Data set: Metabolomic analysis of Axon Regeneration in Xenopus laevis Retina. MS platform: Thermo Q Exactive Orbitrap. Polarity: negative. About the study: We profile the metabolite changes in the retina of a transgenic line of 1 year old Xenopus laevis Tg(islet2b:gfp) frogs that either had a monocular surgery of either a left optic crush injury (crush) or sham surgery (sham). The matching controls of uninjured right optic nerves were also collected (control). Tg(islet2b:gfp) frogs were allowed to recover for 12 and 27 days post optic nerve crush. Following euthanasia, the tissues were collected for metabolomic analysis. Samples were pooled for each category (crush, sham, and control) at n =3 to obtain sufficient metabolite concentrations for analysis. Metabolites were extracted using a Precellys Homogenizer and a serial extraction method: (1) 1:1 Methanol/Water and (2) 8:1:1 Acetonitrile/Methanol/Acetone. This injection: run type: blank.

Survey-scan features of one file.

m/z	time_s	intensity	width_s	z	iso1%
172.095	205	1.8e4	34	-	-
180.812	205	1.6e4	62	-	-
436.071	205	1.6e4	25	-	-
293.176	205	1.5e4	20	-	-
172.102	205	1.4e4	15	-	-
136.859	205	1.2e4	17	-	-
192.051	205	1.1e4	45	-	-
595.325	205	8.3e3	17	-	-
224.998	205	7.8e3	61	-	-
172.150	205	7.5e3	42	-	-
179.879	205	6.9e3	47	-	-
152.944	205	6.9e3	30	-	-
190.858	205	6.5e3	28	-	-
294.750	205	6.2e3	64	-	-
248.973	205	6.0e3	69	-	-
150.941	205	5.7e3	32	-	-
198.931	205	5.3e3	32	-	-
334.865	205	4.7e3	20	-	-
115.039	205	4.2e3	30	-	-
89.023	208	1.7e4	37	-	-
92.974	208	1.1e4	49	-	-
172.054	208	7.0e3	40	-	-
114.989	210	2.1e4	54	-	-
293.089	210	2.0e4	25	-	-
180.813	210	2.0e4	17	-	-
188.861	210	1.9e4	49	-	-
304.909	210	1.5e4	40	-	-
75.007	210	1.5e4	49	-	-
135.912	210	1.4e4	29	-	-
87.008	210	1.4e4	20	-	-
158.071	210	1.3e4	69	-	-
243.755	210	1.3e4	22	-	-
239.760	210	1.3e4	38	-	-
180.923	210	1.2e4	69	-	-
245.947	210	1.1e4	9	-	-
116.034	210	1.1e4	59	-	-
194.924	210	1.1e4	67	-	-
134.906	210	1.1e4	23	-	-
224.077	210	1.1e4	77	-	-
141.867	210	1.0e4	17	-	-
120.954	210	9.7e3	25	-	-
118.930	210	9.5e3	69	-	-
132.851	210	8.8e3	35	-	-
260.004	210	8.7e3	65	-	-
199.823	210	8.7e3	49	-	-
206.921	210	8.5e3	51	-	-
132.908	210	8.4e3	15	-	-
182.022	210	8.1e3	44	-	-
267.848	210	7.6e3	35	-	-
143.864	210	7.4e3	12	-	-
170.071	210	7.2e3	71	-	-
789.373	210	6.8e3	17	-	-
133.040	210	6.7e3	59	-	-
117.055	210	6.6e3	51	-	-
219.845	210	6.5e3	27	-	-
174.864	210	6.5e3	38	-	-
283.855	210	6.5e3	47	-	-
102.901	210	6.5e3	25	-	-
90.952	210	6.2e3	23	-	-
218.934	210	5.7e3	51	-	-
118.991	210	5.5e3	58	-	-
512.295	210	5.2e3	33	-	-
241.758	212	1.8e4	28	-	-
172.066	212	1.7e4	14	-	-
172.077	212	1.6e4	22	-	-
163.846	212	1.0e4	32	-	-
117.019	212	7.9e3	65	-	-
264.928	212	5.2e3	27	-	-
418.081	214	1.8e4	71	-	-
140.917	214	9.8e3	53	-	-
258.819	214	8.7e3	34	-	-
257.047	214	7.6e3	60	-	-
87.710	214	6.8e3	19	-	-
284.081	217	2.0e4	57	-	-
172.096	217	1.7e4	14	-	-
287.078	217	1.6e4	32	-	-
321.103	217	1.5e4	51	-	-
222.829	217	1.5e4	51	-	-
183.848	217	1.5e4	42	-	-
110.999	217	1.4e4	96	-	-
249.099	217	1.4e4	62	-	-
121.003	217	1.4e4	29	-	-
252.109	217	1.3e4	22	-	-
294.880	217	1.3e4	17	-	-
158.875	217	1.2e4	53	-	-
131.035	217	1.2e4	29	-	-
164.899	217	1.2e4	29	-	-
295.880	217	1.2e4	31	-	-
220.097	217	1.1e4	18	-	-
276.110	217	9.6e3	31	-	-
185.845	217	9.5e3	69	-	-
126.904	217	9.1e3	54	-	-
233.112	217	9.0e3	13	-	-
211.830	217	8.6e3	31	-	-
182.810	217	8.5e3	74	-	-
236.080	217	8.5e3	40	-	-
144.056	217	8.3e3	69	-	-
191.931	217	8.3e3	27	-	-
261.144	217	8.1e3	24	-	-
308.964	217	7.7e3	24	-	-
384.935	217	7.5e3	44	-	-
112.987	217	7.1e3	18	-	-
163.907	217	7.1e3	69	-	-
98.024	217	7.1e3	41	-	-
272.062	217	6.8e3	15	-	-
162.965	217	6.5e3	95	-	-
119.993	217	6.2e3	35	-	-
486.068	217	6.2e3	18	-	-
252.014	217	6.0e3	23	-	-
167.931	217	5.8e3	15	-	-
125.872	217	5.7e3	15	-	-
433.236	217	5.6e3	18	-	-
305.910	217	5.2e3	49	-	-
173.094	223	1.7e4	42	-	-
155.877	223	1.2e4	27	-	-
267.748	223	6.1e3	34	-	-
90.994	226	1.9e4	8	-	-
87.712	227	1.0e4	12	-	-
314.729	227	3.6e3	15	-	-
789.384	230	5.3e3	26	-	-
158.875	232	5.0e3	36	-	-
164.101	232	3.1e3	16	-	-
187.894	235	6.7e3	40	-	-
84.989	235	5.9e3	38	-	-
226.978	237	3.5e3	21	-	-
91.018	238	1.0e4	18	-	-
199.797	238	6.0e3	61	-	-
209.827	238	3.5e3	25	-	-
139.006	241	3.8e3	18	-	-
134.849	241	3.4e3	17	-	-
167.836	243	1.8e4	16	-	-
107.985	243	1.7e4	20	-	-
169.833	243	1.4e4	23	-	-
134.860	243	1.2e4	12	-	-
172.110	243	1.1e4	46	-	-
387.078	243	1.0e4	23	-	-
179.862	243	7.9e3	36	-	-
109.982	243	6.0e3	14	-	-
172.100	243	5.9e3	39	-	-
245.947	243	5.6e3	75	-	-
106.021	243	5.6e3	44	-	-
134.822	243	5.2e3	46	-	-
172.103	243	4.9e3	22	-	-
210.884	243	4.6e3	27	-	-
276.110	243	4.5e3	35	-	-
90.009	243	4.2e3	16	-	-
130.013	243	4.2e3	35	-	-
227.966	243	4.2e3	47	-	-
208.059	243	4.1e3	18	-	-
94.010	243	3.7e3	31	-	-
172.054	243	3.3e3	24	-	-
138.019	246	1.9e4	50	-	-
168.836	246	1.8e4	25	-	-
103.014	246	1.8e4	23	-	-
159.981	246	1.7e4	27	-	-
293.883	246	1.7e4	25	-	-
294.982	246	1.5e4	35	-	-
286.975	246	1.0e4	29	-	-
140.985	246	1.0e4	48	-	-
132.826	246	5.9e3	27	-	-
309.101	246	5.8e3	57	-	-
171.831	246	5.7e3	29	-	-
144.056	246	5.7e3	23	-	-
139.896	246	5.6e3	39	-	-
90.933	246	5.0e3	23	-	-
207.830	246	3.9e3	18	-	-
307.899	246	3.6e3	33	-	-
112.997	246	3.5e3	29	-	-
228.963	246	3.4e3	27	-	-
134.860	249	1.2e4	12	-	-
304.779	249	5.6e3	37	-	-
222.803	249	3.0e3	34	-	-
91.006	251	1.5e4	18	-	-
91.013	251	6.4e3	12	-	-
334.865	251	6.1e3	34	-	-
155.870	251	4.6e3	24	-	-
174.828	251	4.2e3	33	-	-
144.922	251	3.5e3	23	-	-
116.927	253	1.9e4	30	-	-
173.094	253	1.2e4	55	-	-
188.971	253	7.2e3	41	-	-
174.828	253	7.0e3	18	-	-
218.087	253	6.0e3	17	-	-
335.862	253	5.5e3	52	-	-
314.808	253	5.1e3	16	-	-
204.791	253	5.1e3	25	-	-
91.006	255	1.6e4	21	-	-
295.880	255	6.9e3	48	-	-
210.823	255	6.5e3	52	-	-
196.892	255	5.2e3	68	-	-
226.801	257	1.9e4	27	-	-
230.766	257	9.6e3	29	-	-
317.928	257	6.0e3	64	-	-
206.944	257	4.6e3	44	-	-
87.710	257	4.1e3	11	-	-
157.010	257	3.2e3	23	-	-
134.861	259	1.9e4	27	-	-
172.829	259	1.6e4	25	-	-
257.919	259	1.3e4	37	-	-
195.804	259	1.2e4	44	-	-
232.764	259	1.1e4	27	-	-
208.826	259	1.1e4	30	-	-
172.831	259	9.2e3	32	-	-
288.937	259	7.7e3	39	-	-
196.934	259	6.7e3	33	-	-
134.880	259	6.6e3	16	-	-
234.761	259	6.5e3	34	-	-
191.931	259	6.4e3	55	-	-
132.851	259	6.0e3	23	-	-
131.989	259	5.7e3	80	-	-
208.786	259	5.4e3	13	-	-
325.833	259	5.3e3	25	-	-
324.836	259	5.2e3	41	-	-
197.889	259	4.8e3	25	-	-
183.920	259	4.6e3	53	-	-
190.858	259	4.6e3	22	-	-
245.793	259	3.9e3	30	-	-
187.097	259	3.7e3	11	-	-
87.713	259	3.5e3	11	-	-
177.865	262	1.5e4	14	-	-
245.989	262	6.0e3	44	-	-
224.982	262	5.3e3	20	-	-
207.918	262	3.2e3	62	-	-
197.802	265	1.9e4	39	-	-
172.093	265	1.5e4	20	-	-
199.798	265	7.6e3	48	-	-
315.804	265	3.4e3	14	-	-
248.960	268	1.9e4	12	-	-
182.896	268	1.8e4	65	-	-
185.865	268	1.6e4	12	-	-
126.880	268	1.4e4	21	-	-
162.834	268	1.4e4	25	-	-
91.011	268	1.2e4	41	-	-
136.909	268	1.2e4	21	-	-
172.147	268	9.3e3	23	-	-
159.878	268	8.9e3	21	-	-
128.877	268	7.7e3	48	-	-
185.845	268	7.5e3	21	-	-
213.802	268	7.1e3	12	-	-
143.864	268	5.9e3	12	-	-
161.875	268	5.4e3	18	-	-
211.805	268	4.8e3	14	-	-
206.789	268	4.2e3	54	-	-
158.875	268	3.1e3	9	-	-
91.026	271	1.4e4	23	-	-
183.848	271	1.2e4	14	-	-
136.865	271	1.2e4	23	-	-
172.095	271	7.9e3	36	-	-
173.867	271	7.9e3	21	-	-
174.864	271	6.7e3	41	-	-
184.886	271	5.2e3	21	-	-
193.918	271	5.0e3	64	-	-
134.869	271	4.6e3	12	-	-
183.889	271	3.8e3	26	-	-
248.973	271	3.7e3	56	-	-
100.904	271	3.3e3	14	-	-
159.886	271	3.2e3	44	-	-
132.870	274	2.1e4	17	-	-
199.799	274	1.8e4	10	-	-
160.846	274	1.0e4	19	-	-
125.883	274	7.1e3	55	-	-
247.890	274	6.9e3	57	-	-
108.901	274	6.3e3	21	-	-
120.954	274	5.2e3	17	-	-
138.906	274	4.4e3	46	-	-
218.934	274	4.3e3	18	-	-
789.383	274	2.8e3	19	-	-
138.920	278	2.1e4	16	-	-
253.827	278	1.9e4	36	-	-
197.881	278	1.2e4	24	-	-
195.883	278	1.0e4	42	-	-
454.676	278	1.0e4	38	-	-
197.778	278	9.4e3	35	-	-
195.782	278	8.7e3	14	-	-
260.816	278	6.5e3	36	-	-
208.059	278	6.4e3	37	-	-
195.800	278	5.6e3	16	-	-
127.880	278	5.4e3	30	-	-
137.909	278	5.3e3	62	-	-
199.879	278	5.3e3	47	-	-
275.880	278	4.7e3	44	-	-
121.028	278	4.4e3	31	-	-
162.817	278	3.9e3	43	-	-
257.826	278	3.5e3	11	-	-
115.002	278	3.2e3	44	-	-
423.207	278	3.0e3	13	-	-
218.817	280	2.0e4	41	-	-
164.926	280	2.0e4	28	-	-
258.819	280	1.6e4	48	-	-
140.917	280	1.3e4	16	-	-
199.810	280	1.1e4	43	-	-
224.077	280	1.0e4	48	-	-
217.865	280	9.1e3	44	-	-
879.174	280	9.0e3	21	-	-
238.093	280	8.3e3	40	-	-
164.832	280	7.3e3	18	-	-
898.336	280	7.0e3	31	-	-
154.898	280	7.0e3	11	-	-
222.811	280	6.9e3	35	-	-
231.818	280	6.6e3	23	-	-
166.923	280	6.1e3	37	-	-
233.930	280	5.5e3	73	-	-
197.796	280	5.3e3	40	-	-
182.899	280	4.8e3	45	-	-
456.673	280	4.8e3	40	-	-
789.421	280	4.7e3	16	-	-
194.915	280	4.0e3	59	-	-
860.893	280	4.0e3	28	-	-
273.827	280	3.5e3	35	-	-
195.915	280	3.0e3	18	-	-
195.816	282	2.0e4	59	-	-
96.959	282	1.3e4	35	-	-
285.909	282	5.9e3	90	-	-
207.931	282	5.1e3	66	-	-
211.058	282	4.9e3	33	-	-
263.957	282	4.7e3	71	-	-
94.989	282	3.5e3	70	-	-
191.946	282	2.6e3	22	-	-
225.897	284	1.4e4	55	-	-
227.894	284	5.1e3	73	-	-
242.943	284	5.0e3	88	-	-
197.780	287	6.8e3	25	-	-
199.777	287	3.0e3	40	-	-
159.006	287	2.9e3	14	-	-
156.056	289	2.1e4	9	-	-
256.822	289	1.9e4	46	1	21
209.061	289	1.6e4	50	-	-
132.870	289	1.4e4	16	-	-
261.813	289	1.4e4	43	-	-
197.733	289	1.3e4	16	-	-
299.866	289	1.1e4	48	-	-
159.859	289	1.0e4	46	-	-
297.869	289	9.6e3	60	-	-
181.838	289	9.3e3	24	-	-
195.737	289	8.9e3	14	-	-
195.839	289	7.7e3	49	-	-
435.692	289	7.7e3	35	-	-
442.682	289	7.5e3	37	-	-
208.069	289	7.0e3	32	-	-
199.729	289	5.8e3	18	-	-
172.064	289	5.5e3	25	-	-
201.796	289	5.0e3	25	-	-
160.787	289	4.9e3	27	-	-
199.775	289	4.3e3	37	-	-
239.858	289	3.8e3	47	-	-
432.582	289	3.6e3	27	-	-
407.660	289	3.1e3	31	-	-
275.824	289	3.0e3	23	-	-
236.929	289	2.9e3	14	-	-
185.886	294	2.0e3	14	-	-
197.882	296	7.5e3	35	-	-
195.819	296	6.4e3	45	-	-
139.896	296	3.1e3	54	-	-
181.838	298	1.0e4	10	-	-
195.818	298	1.0e4	53	-	-
195.845	298	2.1e3	38	-	-
265.851	301	2.0e4	13	-	-
94.924	301	1.9e4	9	-	-
465.718	301	1.8e4	27	-	-
417.644	301	1.7e4	27	-	-
215.868	301	1.7e4	46	-	-
157.862	301	1.4e4	23	-	-
473.706	301	1.3e4	27	-	-
267.848	301	1.3e4	11	-	-
206.840	301	1.2e4	25	-	-
156.056	301	1.2e4	11	-	-
208.837	301	1.2e4	11	-	-
217.860	301	1.1e4	11	-	-
104.953	301	1.0e4	17	-	-
447.672	301	8.4e3	18	-	-
125.872	301	8.3e3	40	-	-
237.861	301	7.1e3	13	-	-
225.846	301	7.1e3	7	-	-
244.096	301	6.7e3	13	-	-
165.843	301	6.4e3	25	-	-
127.869	301	5.9e3	61	-	-
208.069	301	5.6e3	25	-	-
221.842	301	5.6e3	41	-	-
119.946	301	5.5e3	11	-	-
279.867	301	5.3e3	15	-	-
419.641	301	4.9e3	33	-	-
90.979	301	4.7e3	13	-	-
152.883	301	4.5e3	18	-	-
199.833	301	4.2e3	46	-	-
220.855	301	4.2e3	18	-	-
358.650	301	4.1e3	9	-	-
229.884	301	3.9e3	27	-	-
140.912	301	3.9e3	31	-	-
422.599	301	3.7e3	18	-	-
116.003	301	3.4e3	16	-	-
178.903	301	3.0e3	19	-	-
475.704	301	2.8e3	40	-	-
160.861	301	2.8e3	38	-	-
166.835	301	1.9e3	20	-	-
418.605	303	1.2e4	23	-	-
416.608	303	1.1e4	26	-	-
420.602	303	7.8e3	26	-	-
452.679	303	7.2e3	38	-	-
195.737	303	6.9e3	15	-	-
150.886	303	6.1e3	15	-	-
